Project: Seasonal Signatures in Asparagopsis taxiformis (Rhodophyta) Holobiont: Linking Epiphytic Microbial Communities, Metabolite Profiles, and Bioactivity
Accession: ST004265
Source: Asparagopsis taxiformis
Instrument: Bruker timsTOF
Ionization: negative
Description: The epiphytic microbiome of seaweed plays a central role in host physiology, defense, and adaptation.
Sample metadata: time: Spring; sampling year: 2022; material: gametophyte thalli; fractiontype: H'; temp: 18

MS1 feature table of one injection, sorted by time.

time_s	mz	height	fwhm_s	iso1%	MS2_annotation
547	615.2457	1.7e4	52	31
547	602.4462	1.7e4	9	-
547	553.2264	1.2e4	46	-
547	599.2318	1.1e4	45	32
547	625.4144	7.8e3	6	-
547	331.2645	7.1e3	6	-
547	627.4036	6.6e3	9	-
549	281.2490	3.2e6	11	20
549	655.4218	1.2e5	6	43
549	611.5440	4.9e4	13	44
549	691.3985	1.8e4	6	41
549	445.3324	1.3e4	7	-	C28H45O4-
549	701.4264	9.5e3	6	-
549	610.4153	9.1e3	7	-
549	469.3331	7.0e3	7	-
549	588.4311	6.6e3	7	-
549	755.6410	6.4e3	11	60
551	563.3988	1.5e5	9	32
551	640.4617	1.7e4	9	45
551	295.2647	1.2e4	17	-
551	453.3950	1.1e4	6	-
553	461.3636	1.1e5	8	30
553	604.4620	3.9e4	8	38
553	434.2461	6.8e3	8	-
554	649.4319	5.0e4	8	37
554	737.4513	2.6e4	8	42
554	635.4163	1.5e4	8	44
554	499.3638	1.3e4	9	37
554	575.3991	6.3e3	11	29
556	353.3065	3.3e4	9	26
556	467.2868	3.1e4	65	-
556	443.2421	3.1e4	69	30
556	293.2599	1.9e4	6	-
558	407.2656	9.6e4	69	28
558	415.3066	2.9e4	8	27
558	763.4660	2.7e4	6	41
558	437.3272	1.9e4	9	30
558	616.4616	1.7e4	8	-
558	399.3240	9.2e3	8	-
558	401.2913	8.0e3	9	-
558	351.2539	6.9e3	9	-
560	612.4307	8.2e4	8	38
560	686.5035	4.0e4	9	-
560	813.4823	1.2e4	9	46
560	483.3330	8.0e3	11	-
560	337.2381	7.6e3	11	-
562	654.4773	5.1e5	7	41
562	596.4355	6.4e4	9	37
562	412.3431	4.6e4	7	44
562	577.4143	4.4e4	13	40
562	307.2645	2.4e4	9	22
562	633.4765	1.9e4	6	42
562	574.4508	1.6e4	7	42
562	352.3223	1.2e4	6	-
562	468.2891	1.1e4	58	40
562	427.3539	9.0e3	7	-
564	700.5187	8.1e4	13	44
564	589.4142	3.7e4	9	40
564	789.4822	2.2e4	9	45
564	311.2596	1.2e4	7	-
566	269.2487	1.6e6	7	18
566	599.5439	3.2e4	9	43
566	843.4913	8.6e3	13	50
568	839.4978	2.0e5	7	50
568	667.4426	2.7e4	7	43
568	658.2772	1.6e4	13	28
568	653.4269	1.3e4	9	-
568	607.4224	9.1e3	7	-
569	369.3375	3.0e4	9	25
569	668.4929	2.6e4	7	43
569	453.2710	2.2e4	41	32
569	672.2925	1.2e4	13	-
569	702.5226	1.1e4	13	-
569	479.3740	1.1e4	8	-
569	299.2596	9.3e3	139	-
569	573.4202	9.1e3	6	-
569	586.4513	9.1e3	7	-
569	239.0601	6.8e3	6	-
569	616.4259	6.3e3	9	47
571	598.4504	2.2e4	9	40
571	305.2489	2.1e4	8	20
571	561.4180	1.4e4	9	-
571	610.4509	9.6e3	8	-
571	715.4575	8.1e3	15	54
573	591.4300	7.1e4	11	39
573	547.4042	3.4e4	9	34
573	559.4035	1.9e4	8	37
573	465.3949	1.1e4	9	-
573	140.9864	7.7e3	9	-
573	1001.3686	7.6e3	9	49
573	999.3329	6.9e3	11	46
573	572.4352	6.6e3	8	-
575	704.4694	1.6e4	13	49
575	417.3389	9.3e3	23	34
575	425.3636	8.6e3	9	-
577	765.4822	3.6e5	6	43	SQDG 30:0, C39H74O12S [M-H]-
577	485.3848	2.5e4	21	31
577	603.4305	2.0e4	15	48
577	471.3689	1.2e4	19	39
577	614.4460	8.9e3	13	40
577	509.2619	6.9e3	128	45
579	395.3167	2.6e4	9	29
579	242.1764	2.3e4	11	17
579	157.1235	1.7e4	13	-
579	612.4664	7.6e3	8	-
579	630.4417	7.3e3	13	42
579	605.4062	7.0e3	8	-
581	295.2646	1.2e5	13	21
581	791.4981	1.1e5	8	45
581	339.3272	7.0e4	13	25
581	573.4197	3.8e4	9	38
581	575.4346	3.1e4	8	35
581	841.5127	2.2e4	8	48
581	721.5017	1.4e4	8	41
581	567.3907	1.4e4	11	37
581	409.3325	1.2e4	8	-
581	602.4472	1.2e4	9	-
581	618.4448	9.0e3	8	-
581	619.4226	7.8e3	11	-
583	624.4672	1.2e5	8	42
583	700.3244	8.5e4	17	32
583	600.4667	3.1e4	9	41
583	223.0286	9.8e3	9	-
583	782.3896	8.7e3	9	34
585	686.3087	1.4e5	17	32
585	561.4194	3.5e4	9	31
585	312.2912	1.7e4	41	-
585	380.3173	1.6e4	6	-
585	523.3997	1.5e4	9	30
585	516.2883	1.3e4	17	32
585	640.3035	1.1e4	17	29
585	517.3906	1.1e4	11	38
586	369.3015	2.0e4	9	27
586	605.4455	1.2e4	11	39
586	493.3899	1.1e4	6	-
586	429.3373	7.2e3	11	-
588	658.2776	2.9e4	11	31
588	672.2930	2.0e4	11	30
588	632.4577	1.1e4	9	40
590	651.4479	5.7e4	9	44
590	637.4323	2.7e4	9	37
590	616.4621	2.5e4	7	-
590	614.4828	1.8e4	9	37
590	459.3480	1.5e4	7	34
590	667.4227	9.9e3	6	-
590	661.4520	7.3e3	6	-
590	495.3691	7.1e3	7	-
590	627.4039	6.6e3	11	46
590	172.9107	6.6e3	32	-
594	283.2646	8.7e6	9	18
594	613.5600	1.9e5	9	44
594	126.9051	1.7e5	390	-
594	796.4052	8.0e4	7	41
594	575.4354	6.4e4	7	37
594	757.6568	3.0e4	9	63
594	321.2917	1.5e4	6	-
594	925.8440	1.4e4	9	62
594	589.4685	1.3e4	7	46
594	283.5134	1.1e4	6	-
594	283.5425	1.0e4	6	-
594	609.4741	9.9e3	11	44
594	283.5628	8.3e3	6	-
594	283.7590	8.1e3	6	-
594	283.5558	8.0e3	6	-
594	283.5985	7.7e3	6	-
594	283.7270	7.5e3	6	-
594	587.4357	7.5e3	9	38
594	283.7119	7.0e3	6	-
596	812.4005	1.1e4	7	-
598	383.3533	1.6e5	8	27
598	801.4789	1.2e4	8	-
598	321.2438	1.0e4	6	-
598	367.3222	8.1e3	21	25
598	335.2598	7.8e3	6	-
600	793.5139	7.7e4	8	48
600	421.3326	4.1e4	11	29
600	479.3742	7.3e3	21	40
600	859.5318	6.3e3	6	-
601	309.2804	1.0e5	9	21
601	819.5297	2.1e4	6	45
601	619.4223	7.5e3	15	-
603	777.4795	2.3e4	8	-
603	629.4458	1.3e4	8	54
603	993.5779	7.5e3	8	-
605	827.4953	1.5e5	8	52
605	367.3584	7.8e4	21	26
605	813.4798	7.3e4	8	50
605	607.4222	2.4e4	8	41
605	682.5092	2.2e4	6	46
605	803.4507	2.0e4	8	57
605	451.2933	1.7e4	114	33
605	767.4758	1.3e4	9	52
607	124.9245	5.9e4	17	-
607	126.9224	5.5e4	17	-
607	633.4376	9.6e3	8	-
607	589.4522	9.4e3	11	42
607	478.3551	8.8e3	8	-
607	519.3062	6.7e3	17	36
609	507.4061	6.6e4	8	33
609	138.9402	6.0e4	17	-
